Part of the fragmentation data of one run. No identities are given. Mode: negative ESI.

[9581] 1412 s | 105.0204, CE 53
59.0138 (100)
77.9822 (14)
57.6562 (13)
63.3600 (13)
53.2938 (12)
52.1243 (12)

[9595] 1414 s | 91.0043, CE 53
85.9513 (100)
67.3669 (100)
81.3788 (90)
70.5121 (86)
62.0420 (77)

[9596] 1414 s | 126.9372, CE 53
82.9465 (100)
91.9915 (8)
87.9872 (8)

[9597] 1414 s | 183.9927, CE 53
68.9958 (100)
69.9992 (48)
113.9900 (15)
57.9756 (7)
64.9998 (6)

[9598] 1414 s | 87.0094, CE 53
87.0095 (100)
73.0521 (60)
73.0565 (55)
61.9212 (54)

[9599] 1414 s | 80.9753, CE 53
56.5121 (100)
59.7332 (100)
68.9431 (92)
58.5434 (87)

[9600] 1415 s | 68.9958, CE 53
56.9789 (100)
53.1489 (98)

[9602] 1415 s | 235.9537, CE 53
61.9884 (100)
151.6160 (5)
121.5733 (5)
108.2943 (5)
111.9003 (5)
82.7616 (5)
196.6939 (5)
57.0673 (4)
57.4036 (4)
103.3045 (4)
70.6319 (4)
100.1476 (4)
67.1842 (4)

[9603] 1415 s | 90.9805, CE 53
56.2278 (100)
85.1835 (96)
76.8227 (93)
57.2324 (92)

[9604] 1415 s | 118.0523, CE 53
74.0248 (100)
80.7652 (78)
84.2786 (75)
91.9931 (68)
59.2060 (66)
63.7295 (59)

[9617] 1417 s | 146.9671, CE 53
61.9883 (100)

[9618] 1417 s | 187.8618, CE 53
61.9883 (100)
141.8694 (68)
159.8799 (45)
187.8623 (6)

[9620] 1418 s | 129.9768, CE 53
61.9883 (100)
85.9476 (3)
78.5131 (3)
101.4745 (3)
66.3695 (2)
55.8393 (2)
57.0624 (2)
66.2035 (2)

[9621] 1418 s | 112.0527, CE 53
112.0529 (100)
87.5618 (8)
84.5691 (8)
99.0134 (7)
69.6397 (7)
96.3325 (7)
74.8895 (7)
54.4792 (6)

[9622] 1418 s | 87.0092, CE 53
87.0095 (100)
80.7815 (80)
52.3112 (76)

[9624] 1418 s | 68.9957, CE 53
63.5245 (100)
60.7782 (94)

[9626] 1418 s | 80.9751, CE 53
78.0293 (100)
54.9368 (88)
51.0694 (84)

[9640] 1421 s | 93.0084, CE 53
83.5155 (100)

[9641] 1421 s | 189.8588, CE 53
61.9884 (100)
143.8665 (58)
161.8769 (44)
189.8598 (7)
123.8433 (2)

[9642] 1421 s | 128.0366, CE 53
128.0368 (100)
91.9911 (58)
102.1327 (32)
68.9071 (27)

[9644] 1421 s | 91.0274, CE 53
56.0751 (100)
52.9425 (87)
63.3201 (86)

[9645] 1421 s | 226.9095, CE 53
61.9884 (100)
89.9263 (46)
90.9344 (37)
91.9912 (17)
76.8867 (8)
141.9872 (8)
78.9490 (8)
67.0044 (7)
69.8927 (7)

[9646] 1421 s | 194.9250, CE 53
92.9300 (100)
91.9219 (60)
91.9897 (48)
60.0777 (31)

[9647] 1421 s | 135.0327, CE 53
92.0261 (100)
135.0332 (76)
89.0253 (44)
65.0149 (26)
132.9178 (16)
70.0792 (15)

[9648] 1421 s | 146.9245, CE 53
61.9883 (100)

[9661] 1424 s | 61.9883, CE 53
61.9883 (100)

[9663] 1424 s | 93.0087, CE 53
86.5048 (100)
77.0332 (95)
89.3778 (92)
88.5206 (90)
62.1908 (85)

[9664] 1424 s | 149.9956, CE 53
106.0060 (100)
77.1694 (98)
69.3670 (97)
88.5687 (96)
104.9314 (91)
119.8753 (84)
73.6084 (80)

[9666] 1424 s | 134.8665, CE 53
134.8670 (100)
92.0262 (59)
65.0145 (31)
89.0252 (22)
91.9920 (15)
66.0097 (15)

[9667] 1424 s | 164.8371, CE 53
164.8382 (100)
78.9596 (40)
76.4505 (36)
97.8446 (35)
65.6163 (35)
58.7966 (27)

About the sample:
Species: Mus musculus
Instrument: Thermo Q Exactive Orbitrap
Study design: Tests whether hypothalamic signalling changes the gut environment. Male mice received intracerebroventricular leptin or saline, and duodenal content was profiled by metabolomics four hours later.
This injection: material: duodenum intestinal content; time: 4 h after injection; dose: 3 µg per mouse; treatment: intracerebroventricular leptin; treatment group: Leptin
Title: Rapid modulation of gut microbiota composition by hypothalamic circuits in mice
